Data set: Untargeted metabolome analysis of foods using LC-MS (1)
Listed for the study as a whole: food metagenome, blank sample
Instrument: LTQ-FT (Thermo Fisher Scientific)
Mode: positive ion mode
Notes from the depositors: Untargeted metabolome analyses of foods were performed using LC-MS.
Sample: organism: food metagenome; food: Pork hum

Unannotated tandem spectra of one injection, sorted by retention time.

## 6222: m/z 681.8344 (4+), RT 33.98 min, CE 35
630.5634	7
644.9014	7
649.0859	11
659.6500	6
660.4801	7
726.0202	6
753.5412	9
775.3075	20
806.8022	6
812.8729	19
813.5029	9
865.1709	100
1927.3976	7
1971.8502	8

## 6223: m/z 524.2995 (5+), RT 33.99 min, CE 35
437.1702	23
437.9542	8
465.9800	19
494.5186	18
515.3414	7
550.0376	54
583.1235	79
583.8741	10
620.9078	27
655.5001	13
658.8782	10
758.4583	7
1924.2509	10
1998.4330	100

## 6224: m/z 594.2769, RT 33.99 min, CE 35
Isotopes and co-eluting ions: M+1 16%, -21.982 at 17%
308.3105	9
326.1699	34
461.2751	15
489.1777	100
499.3207	7
543.4836	7
551.3151	7
576.1090	12
576.8221	9
577.8082	13
580.4224	6
582.8983	7
584.7612	8
585.5046	7

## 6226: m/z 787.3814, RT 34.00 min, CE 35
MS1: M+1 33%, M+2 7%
385.1400	11
551.1165	11
581.3101	11
599.4476	21
662.1238	5
670.3364	5
680.3834	31
686.8141	6
698.3376	100
711.1468	5
753.4876	4
754.6047	6
769.4402	9
775.3763	6

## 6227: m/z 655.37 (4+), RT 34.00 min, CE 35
550.0406	22
582.9804	85
583.6720	18
620.8256	100
646.8024	25
702.0143	25
759.4271	23
815.3235	17
1945.5182	25
1966.8956	20
1970.1780	87
1985.9452	35
1995.8176	21
1997.4159	22

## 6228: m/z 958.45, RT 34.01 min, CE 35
385.3232	16
574.1798	22
735.3752	7
736.3659	8
752.4587	18
753.3146	22
770.4244	27
834.5698	18
835.4599	15
851.4864	57
852.4808	63
869.3524	100
940.4765	31
941.4859	10

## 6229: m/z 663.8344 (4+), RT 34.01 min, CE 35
627.1534	19
631.5947	29
652.5459	17
765.0669	26
765.6811	15
771.2679	90
835.9457	13
841.6448	49
842.3942	21
847.4165	13
1930.3634	38
1963.4915	59
1979.9919	16
1990.4323	100

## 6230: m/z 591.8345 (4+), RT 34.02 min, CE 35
498.5706	58
536.3710	100
574.4145	16
617.3299	13
693.3593	18
697.6461	20
730.8950	20
746.1840	12
747.2973	31
758.4980	14
759.5081	22
1954.3846	13
1992.0695	69
1994.6168	14

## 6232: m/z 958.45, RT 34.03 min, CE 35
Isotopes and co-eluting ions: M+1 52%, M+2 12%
385.3181	15
574.3579	19
736.3509	11
752.5372	19
753.4005	18
770.4151	24
834.3734	18
835.4350	19
851.4128	65
852.4954	71
869.3651	100
939.8665	8
940.6455	19
941.5755	9

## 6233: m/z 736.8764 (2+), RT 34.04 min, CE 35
337.1592	22
355.1405	14
373.1089	12
472.3082	28
665.6888	11
677.2427	18
705.9769	12
719.2552	24
727.8801	41
728.8152	21
860.5414	96
1001.5311	100
1002.5681	64
1216.5721	14

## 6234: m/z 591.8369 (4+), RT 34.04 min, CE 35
465.6098	14
498.4974	70
536.2197	100
574.2853	15
617.3363	21
692.9485	17
697.8989	26
730.7515	22
746.9182	34
747.6490	14
758.5887	20
759.5736	20
871.6678	12
1995.5242	80

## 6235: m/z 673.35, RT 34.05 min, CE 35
492.4286	20
501.5689	100
534.8035	7
613.5037	17
614.5190	14
618.8201	20
623.3549	8
638.2849	12
644.3080	14
654.7823	9
655.4125	8
661.2593	8
664.0880	39
665.1092	8
